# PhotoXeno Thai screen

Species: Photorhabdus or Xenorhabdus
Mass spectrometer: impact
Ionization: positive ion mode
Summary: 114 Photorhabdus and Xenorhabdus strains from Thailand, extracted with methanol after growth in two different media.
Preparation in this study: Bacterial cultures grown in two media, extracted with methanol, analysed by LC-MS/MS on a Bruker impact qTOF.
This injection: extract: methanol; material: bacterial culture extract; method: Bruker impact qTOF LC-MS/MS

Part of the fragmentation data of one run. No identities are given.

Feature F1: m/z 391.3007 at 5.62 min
340.2592|100 227.1753|72 114.0905|70 142.0857|67 199.1803|49 391.3046|44 329.2659|24 213.1647|22 326.2445|20 343.2813|19 185.1647|19 341.2626|18 230.1974|10 278.2208|9 228.1783|9 196.1337|7 312.2348|7 200.1831|6 171.1492|6 143.0893|5 188.1757|5 131.1285|5 115.0933|4 330.2680|4 364.9464|4 199.1444|4 355.7867|4 327.2480|3

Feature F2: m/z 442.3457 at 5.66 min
173.1283|100 245.1858|40 201.1232|38 101.0697|10 128.1061|8 174.1316|7 246.1891|4 314.2074|4 129.1018|4 202.1264|3 185.1647|3 132.1011|3

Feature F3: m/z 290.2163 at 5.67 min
129.1015|100 144.0800|25 257.1968|25 281.2043|23 95.0838|14 156.1017|10 97.1004|9 255.8555|9 240.1694|8 97.0633|8 201.1244|7 107.0833|7 109.1005|7 135.1161|7 121.1001|7 222.1576|7

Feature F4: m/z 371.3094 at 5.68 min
129.1014|100 257.1974|22 114.0903|18 95.0840|12 142.0861|10 109.1002|9 143.1177|9 185.1647|9 130.1043|8 101.1062|8 120.0796|6 147.1125|6 213.1604|6 195.1492|5 240.1704|5 171.1138|5 205.1332|5 222.1600|5 130.0858|5 294.8931|4 212.1750|4 258.1996|4 227.1761|3 139.0857|3 260.1956|3 111.0902|3 267.1823|3 340.2600|3

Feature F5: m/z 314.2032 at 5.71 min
173.1287|100 129.1013|26 265.1442|21 101.0697|19 128.1060|18 174.1322|13 212.0802|12 112.0747|10 311.1511|9 201.1247|8 95.0837|6 120.0796|5 142.0856|5 109.1001|5 230.0519|4 205.1334|4 110.0701|4 115.0872|4 130.0652|4 266.1484|4 110.0957|4 96.0785|3 174.0911|3 155.1163|3 183.0919|3 116.0707|3 312.1546|3 95.0479|3

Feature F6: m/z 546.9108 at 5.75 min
546.9154|100 283.1112|68 266.0848|60 396.1949|23 160.0428|19 148.0751|19 269.1855|15 150.0907|15 445.2477|10 129.1014|7 107.0479|7 261.1597|7 131.1173|5 290.1535|5 533.2773|5 538.4061|4 156.1010|4 284.1134|4 128.1062|4 257.1976|4 310.2733|4 134.0261|4 177.0690|3 213.1230|3 378.1845|3 537.9102|3 378.2842|3 155.1173|3

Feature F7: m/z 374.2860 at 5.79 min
374.2902|100 129.1015|16 368.2860|13 340.2595|13 370.2890|11 227.1755|11 142.0855|9 188.1758|8 370.9585|7 257.1974|5 294.8922|5 283.7176|5 368.9522|4 114.0903|3 364.2853|3 295.2261|3 95.0844|2 341.2625|2 324.2900|2 360.2733|2 196.1333|2 364.9539|2 284.2195|2 199.1805|2 97.0999|2 354.2710|1 130.1048|1 289.2168|1

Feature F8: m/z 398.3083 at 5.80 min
100.1109|100 340.2594|91 227.1753|77 142.0857|58 398.3123|54 114.0904|54 199.1805|54 370.2899|42 129.1015|37 343.2813|34 385.2923|27 374.2904|24 213.1692|22 354.2748|19 369.9528|19 341.2628|17 326.2462|15 370.9581|14 185.1648|12 257.1973|11 364.2856|11 230.1978|11 378.2848|11 385.7936|10 228.1783|10 128.1061|8 241.1907|8 285.2291|8

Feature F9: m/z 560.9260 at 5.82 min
554.9313|100 555.4330|60 132.1011|37 560.9311|33 553.9233|30 128.1062|28 554.4253|22 156.1014|21 555.9344|21 287.1967|15 129.1020|11 385.2924|6 556.4355|6 257.1968|4 133.1043|2 288.2002|2

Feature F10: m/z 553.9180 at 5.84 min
551.2891|100 547.9233|81 548.4250|52 283.1113|48 266.0845|44 553.9237|40 552.2922|34 129.1018|29 132.1010|22 128.1062|21 548.9265|18 156.1012|18 160.0430|16 396.1945|16 148.0749|14 385.2921|13 269.1861|11 257.1975|11 287.1970|10 150.0905|9 312.2894|9 284.1146|7 546.4221|7 340.2602|7 445.2480|7 267.0878|6 546.9205|5 545.9246|5

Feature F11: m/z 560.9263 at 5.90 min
560.9310|100 129.1014|7 385.2927|5 257.1973|3 324.2894|2 552.4219|2 551.9263|2 385.7943|1 552.9201|1 547.9233|1 548.4251|1 513.3865|1 496.8843|1 441.8344|1 132.1012|1 386.2949|1 376.7808|1 130.1048|1

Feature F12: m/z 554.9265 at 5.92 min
554.9312|100 551.2888|34 283.1105|25 266.0847|25 547.9230|20 129.1014|18 552.2921|16 148.0750|12 160.0429|12 548.4249|11 385.2919|9 257.1971|8 150.0901|8 396.1959|8 269.1849|7 340.2603|7 116.0697|6 267.0879|6 284.1140|5 156.1010|5 261.1594|4 374.2897|4 197.1287|4 553.2896|4 128.1058|4 177.0690|4 548.9243|4 378.2845|4

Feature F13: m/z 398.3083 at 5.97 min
142.0856|100 340.2594|87 114.0903|79 227.1754|49 199.1805|32 343.2817|30 398.3122|23 341.2628|15 374.2904|12 255.1703|11 129.1014|10 285.2285|9 369.9527|8 143.0890|8 230.1975|8 228.1789|6 378.2852|6 344.2850|5 326.2536|5 196.1332|5 115.0923|5 385.2931|4 200.1838|4 198.1485|3 370.2858|3 257.1975|3 213.1665|2 185.1649|2

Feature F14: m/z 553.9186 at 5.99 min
553.9233|100 551.2893|18 283.1108|9 266.0842|7 129.1015|7 552.2922|6 378.2846|4 324.2895|3 545.4148|3 544.9181|3 257.1971|3 160.0430|3 396.1951|3 148.0752|2 269.1859|2 545.9153|2 150.0906|2 378.7863|2 369.9530|1 267.0876|1 284.1146|1 115.0853|1 385.2921|1 445.2476|1 243.1816|1 434.8259|1 261.1595|1 513.3865|1

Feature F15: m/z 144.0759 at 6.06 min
115.0533|100 117.0569|72 116.0587|18 118.0611|12 128.0500|12 142.0647|11 127.0533|10 129.0553|6 103.0535|6 101.0375|4 141.0561|4 95.0477|3 102.0450|3 134.0583|3 126.0447|3 119.0664|2

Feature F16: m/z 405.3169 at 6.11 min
100.1109|100 142.0856|41 114.0905|34 340.2596|23 227.1760|23 129.1016|20 354.2750|20 405.3202|18 199.1803|14 343.2817|10 241.1909|9 402.9691|8 156.1013|7 128.1062|7 213.1961|6 357.2969|6 101.1129|6 341.2615|5 378.9619|4 95.0842|4 403.3003|4 255.1703|4 230.1967|4 257.1973|4 355.2784|4 379.2952|4 385.2921|4 292.2374|3

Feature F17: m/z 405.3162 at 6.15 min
100.1107|100 142.0855|48 378.9619|39 114.0903|39 340.2598|32 379.2964|31 129.1017|25 354.2748|23 227.1760|23 405.3203|22 385.2924|17 199.1805|17 343.2814|13 156.1017|11 241.1911|10 128.1058|9 213.1966|8 101.1137|7 357.2972|6 385.7945|6 341.2628|6 372.9583|6 257.1973|5 355.2778|5 373.2910|5 255.1697|4 230.1978|4 292.2364|4

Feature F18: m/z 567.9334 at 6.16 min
567.9385|100 129.1014|9 385.2918|5 340.2592|4 257.1976|3 559.4286|2 558.9341|2 338.3044|2 513.3866|1 385.7932|1 453.3425|1 559.9286|1 386.2953|1 376.7797|1 441.8373|1 312.1907|1 227.1760|1 341.2650|1 503.8917|1 116.0699|1 560.4291|1 258.2021|1 130.1042|1 504.3923|1 550.4210|1

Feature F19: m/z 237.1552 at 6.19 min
139.0858|100 129.1016|48 110.0589|22 95.0840|15 111.0899|8 109.1006|6 101.1058|5 205.1333|5 96.0801|5 112.0739|5 130.1053|4 105.0686|4 99.0789|4 146.1276|4 111.0618|4 140.0885|4 223.1458|3 195.1503|3 96.0427|2 222.1611|2 119.0835|2 107.0856|2

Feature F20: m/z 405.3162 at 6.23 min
340.2595|100 142.0857|82 114.0904|71 227.1754|58 100.1108|41 405.3201|41 199.1807|36 343.2818|36 129.1020|31 156.1013|29 378.9616|27 128.1062|27 379.2957|20 341.2631|18 354.2752|16 385.2928|12 292.2365|12 375.2953|9 269.1867|9 230.1979|9 374.2893|8 228.1791|8 402.9610|7 143.0892|6 374.9606|6 344.2848|6 357.2979|6 257.1972|6

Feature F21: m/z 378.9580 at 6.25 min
378.9619|100 374.9612|60 375.2962|52 129.1016|31 368.9576|14 372.9583|14 369.2907|11 373.2909|10 376.7790|9 257.1978|8 294.8922|7 375.9651|6 377.2809|6 295.2262|5 95.0843|4 130.1046|3 109.0999|3 363.2825|3 115.0862|3 374.2897|2 367.2820|2 97.1000|2 101.1064|2 338.3057|2 369.9579|2 370.2810|2 364.9465|2 289.2167|2

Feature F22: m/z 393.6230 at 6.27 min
370.2901|100 129.1012|34 378.2851|30 370.9588|24 364.2865|20 374.2898|16 378.7868|14 115.0854|10 340.2596|9 257.1966|9 364.9511|8 379.2893|8 374.9586|8 390.2845|7 385.2907|7 369.9524|7 387.9557|7 371.2926|6 95.0846|6 388.2880|6 360.7780|6 386.9587|6 389.9535|6 290.2209|6 391.9580|5 227.1752|5 386.2904|5 142.0852|5

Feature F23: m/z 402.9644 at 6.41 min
402.9690|100 374.2898|23 129.1015|19 398.9675|19 399.3020|18 396.9649|9 397.2972|8 378.2854|8 378.9578|6 400.2937|6 379.2929|5 340.2599|5 374.9593|5 373.9499|4 385.2905|4 391.2904|4 401.2938|4 95.0843|4 257.1979|4 400.9567|4 318.8984|3 393.2976|3 377.9527|3 109.1002|3 399.9668|3

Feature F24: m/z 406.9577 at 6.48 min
129.1015|100 406.9601|86 404.2951|53 405.2938|44 402.9633|44 383.9655|39 403.2958|36 404.9608|35 385.2935|35 403.9601|32 384.2927|27 257.1982|27 378.2863|27 95.0840|25 400.9509|25 340.2600|25 369.9539|23 401.9602|21 115.0853|20 400.2896|20 379.2880|20 310.2734|20 402.2944|19 401.2903|18 378.9569|18 398.2907|18 324.2901|17

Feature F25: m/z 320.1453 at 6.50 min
131.0483|100 129.1014|61 145.0641|32 107.0481|14 95.0842|13 173.0603|12 148.0751|10 257.1975|9 132.0517|8 101.1057|8 205.1334|7 96.0802|7 149.0587|6 117.0691|5 115.0855|5 238.1543|5 114.0906|4 130.1044|4 129.0689|4 139.0854|4 208.0962|4 111.0905|4 155.0597|4 195.1482|4 113.1068|4 154.0860|3 190.0870|3 193.1340|3

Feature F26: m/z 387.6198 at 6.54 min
129.1013|100 277.1551|81 383.9644|77 384.2971|73 188.1433|71 385.2925|44 273.1602|31 382.2876|23 245.1649|23 385.7931|21 109.1005|20 378.2908|20 377.9587|18 382.9551|18 95.0838|18 324.2887|18 257.1973|17 97.1002|17 381.9535|16 278.1568|14

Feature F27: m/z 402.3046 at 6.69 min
402.3088|100 129.1014|37 379.9687|30 198.1488|14 399.2935|12 385.2928|12 380.3043|12 398.3040|9 400.2424|9 398.9661|8 378.9606|8 396.9572|8 399.9593|7 283.1653|7 374.2893|7 396.3006|7 115.0854|7 400.2887|6 373.9602|6 378.2882|6 374.9598|6 397.2892|6 257.1980|5 324.2896|5 95.0846|5

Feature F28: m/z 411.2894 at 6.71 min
411.2939|100 129.1013|32 407.9657|25 407.2962|22 408.2889|13 404.2840|13 405.2910|13 401.2892|10 405.9588|10 388.2948|9 324.2896|9 400.9565|8 408.9606|8 398.2933|7 95.0839|7 257.1979|7 401.9564|7 409.2947|6 374.2896|6 97.1003|6 406.9642|6 370.2889|6 385.2916|5 404.9536|5

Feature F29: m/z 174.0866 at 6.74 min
144.0439|100 130.0645|61 159.0674|50 116.0482|17 131.0713|16 117.0553|10 174.0906|10 145.0481|9 128.0488|8 132.0432|8 104.0487|6 158.0594|5 146.0573|4 160.0709|4 118.0643|3 101.0006|3 129.0471|3 103.0532|2 107.0006|2 115.0531|2 133.0473|2

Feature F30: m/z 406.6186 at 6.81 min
129.1013|100 404.2927|51 403.2944|47 378.2859|39 404.9632|36 403.9609|31 402.9600|30 399.9485|28 257.1969|26 324.2908|25 95.0842|21 115.0853|20 401.2884|20 398.2869|19 400.2790|19 400.9582|19 312.2899|18 402.2954|17 401.9598|15 365.9543|15

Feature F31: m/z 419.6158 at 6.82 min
129.1015|100 415.9718|78 417.2981|76 416.9734|68 416.3007|63 378.2861|44 417.9679|35 392.2932|31 392.9666|28 405.2906|27 410.9700|27 374.2897|26 324.2898|26 412.3020|26 149.0230|21 382.9514|21 396.9738|20 407.2953|20 411.9724|19 393.3010|18 400.3025|17 409.9607|17 410.2971|17 257.1973|17

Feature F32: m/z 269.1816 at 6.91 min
144.0441|100 129.1018|35 111.9840|21 116.0495|18 129.9955|13 95.0848|11 185.0741|9 164.1074|9 112.0741|9 101.1049|7 105.0678|7 191.1181|7 109.1026|7 115.0901|6 131.0484|6 152.0690|6 97.0836|6 121.0635|6 251.0811|5 107.0844|5 118.0623|5 150.0944|5 147.1140|4 123.1151|4 193.1331|4 223.0869|4 115.0539|4 121.0995|4

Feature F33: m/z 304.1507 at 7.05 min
129.0690|100 129.1013|32 133.0645|23 115.0532|15 130.0720|12 128.0616|12 132.0798|10 157.0650|8 192.1039|5 95.0844|5 105.0686|4 155.0606|4 174.0925|4 130.1049|3 257.1958|3 115.0852|3 96.0794|3 205.1342|3 101.1060|3 112.0741|2 117.0691|2 244.1353|2 304.1518|2 126.0910|2 120.0428|2 175.0743|2 243.1817|2 222.1592|2

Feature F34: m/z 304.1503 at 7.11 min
129.0692|100 133.0642|24 115.0534|15 129.1014|14 157.0651|10 128.0616|10 130.0724|10 132.0797|8 192.1020|5 175.0750|3 105.0686|3 155.0601|3 174.0915|3 95.0846|2 134.0682|2

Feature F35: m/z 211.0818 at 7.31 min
169.0759|100 193.0758|92 115.0536|34 167.0604|29 140.1432|19 168.0671|14 140.0495|13 170.0800|12 194.0784|11 192.0682|10 138.1268|9 185.0724|8 98.0585|7 142.0643|6 166.0654|6 186.1477|5 141.0560|4 111.0894|4 116.0555|4 125.1081|3 114.0905|3 154.0734|3 167.1560|3 195.0841|2 183.1484|2 169.1072|2 171.0845|2

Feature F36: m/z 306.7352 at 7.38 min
144.0799|100 129.1018|53 172.0758|40 257.1649|35 240.1374|29 198.0900|25 201.1030|19 145.0834|18 95.0841|15 197.0843|13 241.1409|10 184.0756|10 202.1049|8 258.1686|8 129.0683|7 257.1992|6 215.1165|6 199.0949|6 173.0787|6 173.1067|6 183.0909|5 159.0929|5 170.0960|5 130.0654|5 101.1065|5 128.0615|4 156.0806|4 158.0608|4

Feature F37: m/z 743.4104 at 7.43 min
197.1284|100 225.1235|90 471.2457|83 499.2404|52 413.1815|50 612.3234|38 469.3020|38 245.1856|38 512.2487|35 427.2177|29 455.2142|25 743.4166|24 472.2484|21 130.0641|20 159.0923|20 257.1127|20 148.0597|19 308.1607|18 338.2069|18 181.0971|17 400.1712|16 324.1922|15 356.1441|14 129.1016|13 431.1906|13 372.1760|13 155.1174|12 247.1298|12

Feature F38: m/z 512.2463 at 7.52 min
241.1911|100 269.1858|56 142.1217|28 242.1940|15 155.1176|14 382.2700|11 197.1652|11 270.1894|10 140.1425|8 129.1015|8 245.1862|6 225.1601|5 169.1342|4 112.1107|3 383.2728|3 185.1643|3 126.0911|2 126.1269|2 143.1249|2

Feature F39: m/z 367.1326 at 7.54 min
367.1361|100 281.0999|62 195.0626|43 129.1013|15 282.1021|8 196.0661|4 95.0845|4 257.1991|2 109.0249|2 139.0861|2 111.0917|2 238.1544|1 102.0909|1 147.1164|1 193.1307|1 144.0810|1 283.1076|1

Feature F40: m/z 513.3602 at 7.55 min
241.1910|100 269.1862|68 142.1221|24 242.1941|14 155.1174|13 382.2701|13 245.1862|10 270.1894|9 197.1649|9 513.3638|7 140.1429|7 225.1598|6 112.1109|4 129.1010|4 169.1335|3 185.1646|3 126.0899|2 383.2726|2 143.1257|2

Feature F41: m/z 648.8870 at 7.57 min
328.1871|100 329.1827|78 441.2711|75 300.1914|42 187.1080|40 428.2505|30 554.3541|20 129.1020|19 642.3823|18 442.2725|17 211.1083|16 330.1863|13 270.1811|11 116.0700|10 258.1458|8 298.1757|8 648.8918|8 172.0974|7 541.3351|7 229.1193|7 555.3616|6 367.1363|6 563.8515|6 563.3483|5 215.1376|5 301.1929|5 643.3870|5 282.1802|5

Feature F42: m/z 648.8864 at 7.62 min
328.1867|100 329.1834|79 441.2707|68 300.1913|34 187.1078|31 554.3555|21 129.1014|19 428.2520|18 642.3826|17 442.2717|16 211.1082|14 330.1868|12 172.0976|11 563.3474|10 541.3352|10 555.3569|8 648.8959|8 229.1178|8 639.8846|7 429.2554|7 116.0694|6 258.1445|6 298.1749|6 316.1878|6 270.1830|6 643.3820|6 301.1953|5 563.8453|5

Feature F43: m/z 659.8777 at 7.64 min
225.1234|100 187.1076|89 342.2022|77 329.1813|77 129.1018|65 243.1329|47 314.2073|43 455.2864|34 154.0861|31 328.1882|28 428.2511|27 116.0693|23 258.1437|23 298.1743|21 211.1090|20 143.0815|18 330.1842|18 343.2047|17 226.1277|16 143.1179|16 215.1401|15 300.1919|12 171.1128|12 456.2875|11 172.0955|11 130.0642|11 144.1011|11 185.0922|10

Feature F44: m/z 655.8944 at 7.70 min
342.2024|100 329.1823|73 455.2861|63 225.1235|51 243.1335|39 187.1080|35 314.2076|31 568.3698|23 428.2506|20 456.2890|18 343.2055|15 642.3832|15 330.1848|12 655.9011|12 570.3550|11 143.1167|9 244.1373|8 570.8553|7 298.1762|7 541.3328|7 154.0847|7 258.1446|7 569.3729|6 284.1968|6 226.1269|5 646.8939|5 643.3821|5 171.1123|5

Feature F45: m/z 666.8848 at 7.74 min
187.1071|100 342.2023|78 666.8885|64 225.1235|43 116.0694|41 455.2833|38 329.1829|38 243.1343|32 314.2067|30 351.1618|25 545.8264|22 581.3460|21 483.2784|16 581.8445|16 343.2011|16 456.2883|16 172.0970|14 143.1173|13 129.1016|13 213.1221|13 568.3701|12 154.0862|12 319.1640|11 370.1980|10 642.3886|10 569.3798|10 231.1714|10 664.4391|10

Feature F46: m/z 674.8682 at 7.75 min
674.8758|100 340.2594|47 129.1017|47 116.0705|41 453.3444|38 187.1061|24 329.1815|18 227.1759|18 213.1230|17 159.0915|16 652.8621|16 154.0862|15 201.1206|14 225.1247|13 665.8700|12 413.1848|11 313.1745|11 120.0812|11 298.1798|11 367.2363|10 102.0520|10 342.1989|10 186.1129|10 633.4476|9 642.4453|9 614.9528|9 656.3713|9 144.0840|9

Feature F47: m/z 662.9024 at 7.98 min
329.1828|100 342.2023|67 356.2185|54 469.3008|44 455.2875|42 370.2339|41 187.1078|39 343.2013|36 239.1392|35 328.2226|28 116.0690|25 428.2483|25 582.3857|23 201.1239|21 483.3174|21 257.1493|21 253.1545|20 271.1654|20 243.1320|20 314.2100|20 143.1174|19 225.1234|19 342.2357|18 642.3827|17 357.2202|16 171.1130|15 662.9034|14 330.1840|13

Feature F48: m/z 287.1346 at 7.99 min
118.0642|100 130.0640|98 228.2322|97 157.0756|84 175.0866|41 158.0599|30 129.1012|24 229.2343|22 269.0748|19 142.0858|18 159.0616|15 114.0907|15 95.0836|14 144.0803|13 131.0680|12 211.1450|9 132.0687|8 158.0781|8 133.0757|8 254.0493|7 134.9777|7 184.2022|6 106.0633|6 270.0708|6 226.2505|6 98.0961|6 119.0679|6 160.0638|6

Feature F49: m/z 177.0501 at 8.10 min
101.0016|100 128.0601|55 117.0688|40 129.0678|30 125.0501|26 134.0559|26 100.0774|21 148.1126|20 149.0217|20 110.0958|18 128.0459|18 125.0092|17 134.0927|16 150.0899|16 97.9966|16 103.0525|16 118.0705|16 118.0811|16 121.0288|16 130.0685|16 143.0598|15 119.0337|15 131.0941|15 115.0518|14 131.0663|14 154.9447|14 101.0237|13 120.0773|13

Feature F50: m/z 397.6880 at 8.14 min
397.6918|100 341.1502|28 130.0640|18 341.6527|11 284.1152|9 375.6764|8 318.1487|7 327.1551|7 129.1014|6 332.1452|5 319.1393|5 388.6852|4 131.0682|4 275.1132|3 305.1397|3 342.1496|3 327.6568|3 354.7766|3 376.1847|2 389.1876|2 95.0840|2 353.2643|2 256.1464|2 375.1880|2 132.1079|2 116.0686|2 121.1000|2 377.1867|2

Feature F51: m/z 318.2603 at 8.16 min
158.0603|100 129.1016|87 300.2530|85 144.0806|68 258.1818|67 275.2081|66 130.0844|45 147.1130|43 254.2468|33 103.0386|31 198.2218|31 318.2620|30 195.1505|25 132.0662|24 301.2577|24 102.0893|21 95.0844|20 210.2202|18 271.1443|18 96.0799|16 282.2423|14 286.1127|14 162.9735|14 159.0641|14 112.0743|14 212.2381|13 260.1943|13 222.1605|13
